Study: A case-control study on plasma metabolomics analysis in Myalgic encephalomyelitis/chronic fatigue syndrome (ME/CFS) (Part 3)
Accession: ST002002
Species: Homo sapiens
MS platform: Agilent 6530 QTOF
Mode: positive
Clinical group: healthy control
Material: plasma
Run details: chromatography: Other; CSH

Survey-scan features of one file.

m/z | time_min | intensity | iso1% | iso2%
178.123 | 8.39 | 2.6e3 | - | -
559.949 | 8.40 | 4.2e3 | - | -
764.682 | 8.40 | 4.1e3 | 63 | -
230.141 | 8.40 | 3.3e3 | - | -
302.146 | 8.40 | 3.3e3 | - | -
381.286 | 8.40 | 2.6e3 | - | -
982.275 | 8.41 | 1.1e4 | 71 | -
295.225 | 8.41 | 3.2e3 | - | -
272.261 | 8.41 | 2.5e3 | - | -
778.634 | 8.42 | 2.6e3 | - | -
151.095 | 8.42 | 2.4e3 | - | -
1007.290 | 8.43 | 3.2e3 | 81 | 80
1444.391 | 8.43 | 2.4e3 | 114 | -
275.272 | 8.43 | 2.6e3 | - | -
523.884 | 8.45 | 3.3e3 | - | -
748.037 | 8.46 | 2.5e3 | - | -
300.148 | 8.47 | 4.2e3 | - | -
200.074 | 8.48 | 3.2e3 | - | -
467.244 | 8.48 | 2.6e3 | - | -
195.122 | 8.48 | 4.2e3 | - | -
369.350 | 8.48 | 3.3e3 | - | -
548.927 | 8.48 | 2.7e3 | - | -
508.866 | 8.48 | 2.6e3 | - | -
542.483 | 8.49 | 4.9e3 | 47 | -
167.153 | 8.49 | 2.4e3 | - | -
765.774 | 8.50 | 3.0e3 | 46 | -
138.126 | 8.51 | 3.9e3 | - | -
153.137 | 8.52 | 4.9e3 | - | -
736.632 | 8.52 | 4.1e3 | 59 | -
352.245 | 8.52 | 3.1e3 | - | -
646.648 | 8.53 | 4.3e3 | 43 | -
254.823 | 8.53 | 3.1e3 | - | -
652.659 | 8.54 | 7.8e3 | 61 | -
924.017 | 8.54 | 3.1e3 | - | -
198.861 | 8.54 | 2.5e3 | - | -
256.820 | 8.55 | 2.9e3 | - | -
352.108 | 8.56 | 3.8e3 | - | -
228.105 | 8.57 | 3.8e3 | - | -
283.265 | 8.57 | 2.5e3 | - | -
426.200 | 8.58 | 7.5e3 | - | -
